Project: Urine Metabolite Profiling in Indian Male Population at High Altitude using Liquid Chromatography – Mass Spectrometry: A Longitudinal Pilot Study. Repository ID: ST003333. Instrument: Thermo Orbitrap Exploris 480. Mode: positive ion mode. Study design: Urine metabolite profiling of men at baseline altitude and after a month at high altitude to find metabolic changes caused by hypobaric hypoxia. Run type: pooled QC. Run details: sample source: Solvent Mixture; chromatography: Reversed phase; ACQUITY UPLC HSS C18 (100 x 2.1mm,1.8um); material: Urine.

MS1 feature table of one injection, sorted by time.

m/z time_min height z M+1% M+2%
203.143 7.09 4.8e6 - - -
318.210 7.09 4.8e6 - - -
574.195 7.09 3.6e6 - - -
488.213 7.09 2.8e6 - - -
358.223 7.09 2.3e6 - - -
388.270 7.09 2.3e6 - - -
295.165 7.11 1.9e7 - - -
213.149 7.11 1.9e7 - - -
511.284 7.11 1.3e7 - - -
273.181 7.11 9.7e6 - - -
332.243 7.11 9.2e6 - - -
360.275 7.11 8.6e6 - - -
529.294 7.11 8.0e6 - - -
527.286 7.11 7.2e6 - - -
334.201 7.11 7.1e6 - - -
335.222 7.11 5.4e6 - - -
325.201 7.11 5.0e6 - - -
373.186 7.11 4.2e6 - - -
500.249 7.11 3.5e6 - - -
558.187 7.11 3.1e6 - - -
343.212 7.11 3.0e6 - - -
473.213 7.11 2.5e6 - - -
460.218 7.13 9.7e6 1 28 -
446.202 7.13 7.8e6 - - -
323.205 7.13 7.5e6 - - -
380.192 7.13 6.0e6 - - -
233.121 7.13 5.4e6 - - -
453.210 7.13 4.6e6 - - -
267.196 7.13 3.5e6 - - -
392.192 7.13 3.3e6 - - -
145.101 7.13 2.9e6 - - -
320.149 7.13 2.9e6 - - -
503.224 7.13 2.8e6 - - -
355.175 7.13 2.4e6 - - -
368.153 7.14 2.1e7 1 28 -
416.156 7.14 2.0e7 1 19 -
472.218 7.14 1.6e7 1 26 -
292.158 7.14 1.5e7 - - -
415.197 7.14 9.3e6 - - -
223.097 7.14 6.1e6 - - -
486.198 7.14 5.4e6 - - -
290.142 7.14 4.2e6 - - -
405.133 7.14 3.5e6 - - -
361.186 7.14 3.5e6 - - -
269.138 7.14 3.4e6 - - -
362.127 7.14 3.2e6 - - -
277.144 7.14 3.1e6 - - -
492.281 7.14 2.9e6 - - -
506.259 7.14 2.4e6 - - -
628.369 7.16 1.0e7 - - -
478.208 7.16 7.7e6 - - -
476.192 7.16 7.6e6 - - -
473.239 7.16 7.3e6 - - -
372.275 7.16 6.8e6 - - -
337.238 7.16 4.2e6 - - -
353.196 7.16 4.1e6 - - -
355.212 7.16 3.3e6 - - -
293.211 7.16 3.2e6 - - -
487.254 7.16 3.0e6 - - -
552.338 7.16 2.4e6 - - -
546.255 7.17 1.9e7 1 24 -
145.065 7.17 8.7e6 - - -
466.317 7.17 8.5e6 - - -
316.212 7.17 4.0e6 - - -
181.086 7.17 3.6e6 - - -
261.185 7.17 3.6e6 - - -
381.191 7.17 3.5e6 - - -
642.349 7.17 3.4e6 - - -
335.186 7.17 3.2e6 - - -
269.175 7.17 2.4e6 - - -
435.223 7.19 1.7e7 - - -
399.202 7.19 1.5e7 - - -
417.212 7.19 1.4e7 - - -
498.270 7.19 1.1e7 - - -
243.159 7.19 1.1e7 - - -
153.127 7.19 1.1e7 - - -
241.180 7.19 8.1e6 - - -
261.112 7.19 6.4e6 - - -
313.237 7.19 6.4e6 - - -
319.227 7.19 6.0e6 - - -
295.227 7.19 5.8e6 - - -
279.123 7.19 5.5e6 - - -
471.259 7.19 4.5e6 - - -
541.276 7.19 3.7e6 - - -
265.180 7.19 3.7e6 - - -
185.117 7.19 3.7e6 - - -
525.270 7.19 3.3e6 - - -
177.164 7.19 3.3e6 - - -
275.201 7.19 2.9e6 - - -
645.384 7.19 2.9e6 - - -
495.257 7.19 2.8e6 - - -
764.406 7.21 1.6e7 1 39 -
272.168 7.21 1.4e7 - - -
201.164 7.21 1.2e7 - - -
408.223 7.21 1.1e7 - - -
263.128 7.21 8.1e6 - - -
490.208 7.21 7.3e6 - - -
303.231 7.21 6.9e6 - - -
164.038 7.21 5.9e6 - - -
298.165 7.21 5.1e6 - - -
247.169 7.21 5.1e6 - - -
507.280 7.21 4.8e6 - - -
532.312 7.21 4.5e6 - - -
387.202 7.21 4.2e6 - - -
525.310 7.21 4.2e6 - - -
255.142 7.21 4.1e6 - - -
281.139 7.21 4.0e6 - - -
135.117 7.21 3.5e6 - - -
215.164 7.21 2.8e6 - - -
369.191 7.21 2.7e6 - - -
502.301 7.21 2.5e6 - - -
451.229 7.21 2.4e6 - - -
473.250 7.21 2.3e6 - - -
261.149 7.21 2.3e6 - - -
388.133 7.22 1.6e7 - - -
245.117 7.22 1.5e7 - - -
237.185 7.22 1.1e7 - - -
454.265 7.22 9.1e6 - - -
395.207 7.22 8.6e6 - - -
430.244 7.22 6.3e6 - - -
424.218 7.22 6.3e6 - - -
506.204 7.22 5.1e6 - - -
436.218 7.22 4.3e6 - - -
375.202 7.22 4.1e6 - - -
390.231 7.22 4.1e6 - - -
324.180 7.22 2.4e6 - - -
448.218 7.24 1.6e7 1 25 -
504.281 7.24 1.5e7 1 24 -
201.055 7.24 1.2e7 - - -
318.228 7.24 4.9e6 - - -
492.223 7.24 4.9e6 - - -
500.213 7.24 4.6e6 - - -
480.225 7.24 4.3e6 - - -
297.170 7.24 3.8e6 - - -
498.234 7.24 3.4e6 - - -
315.180 7.24 3.3e6 - - -
271.154 7.24 3.3e6 - - -
465.249 7.26 1.4e7 1 26 -
360.275 7.26 1.2e7 - - -
253.144 7.26 1.0e7 - - -
451.194 7.26 1.0e7 1 30 -
427.197 7.26 8.8e6 - - -
277.216 7.26 7.9e6 1 28 -
179.107 7.26 7.0e6 - - -
413.181 7.26 6.6e6 1 24 -
279.159 7.26 4.8e6 - - -
288.127 7.26 3.6e6 - - -
293.175 7.26 3.4e6 - - -
151.112 7.26 3.1e6 - - -
221.121 7.26 3.0e6 - - -
336.163 7.26 2.7e6 - - -
175.112 7.26 2.3e6 - - -
300.181 7.26 2.3e6 - - -
531.281 7.26 2.3e6 - - -
306.137 7.27 2.1e7 1 17 -
534.328 7.27 1.5e7 1 29 -
156.138 7.27 8.8e6 - - -
370.169 7.27 8.0e6 - - -
114.128 7.27 7.7e6 - - -
251.164 7.27 7.4e6 - - -
160.133 7.27 5.9e6 - - -
420.223 7.27 5.2e6 - - -
214.144 7.27 5.1e6 - - -
544.276 7.27 3.5e6 - - -
351.217 7.27 3.2e6 - - -
443.228 7.27 3.0e6 - - -
291.196 7.27 2.9e6 - - -
227.164 7.27 2.8e6 - - -
478.265 7.29 1.3e7 - - -
450.216 7.29 9.6e6 - - -
296.186 7.29 9.3e6 - - -
432.223 7.29 8.8e6 1 22 -
531.255 7.29 7.6e6 - - -
277.180 7.29 7.5e6 - - -
310.165 7.29 6.2e6 - - -
298.201 7.29 5.0e6 - - -
309.206 7.29 4.5e6 - - -
471.223 7.29 4.1e6 - - -
295.191 7.29 3.2e6 - - -
177.091 7.29 3.0e6 - - -
516.281 7.29 2.4e6 - - -
246.243 7.30 1.8e7 - - -
596.380 7.30 1.8e7 1 33 -
524.307 7.30 1.4e7 - - -
251.128 7.30 1.1e7 - - -
255.159 7.30 1.0e7 1 18 -
233.117 7.30 9.4e6 - - -
315.231 7.30 8.1e6 - - -
304.170 7.30 6.8e6 - - -
474.234 7.30 6.7e6 - - -
616.369 7.30 6.4e6 1 38 -
286.165 7.30 5.4e6 - - -
305.211 7.30 5.3e6 - - -
389.218 7.30 5.1e6 - - -
203.180 7.30 4.7e6 - - -
393.191 7.30 3.8e6 - - -
371.207 7.30 3.7e6 - - -
269.139 7.30 3.6e6 - - -
345.239 7.30 3.4e6 - - -
367.212 7.30 2.7e6 - - -
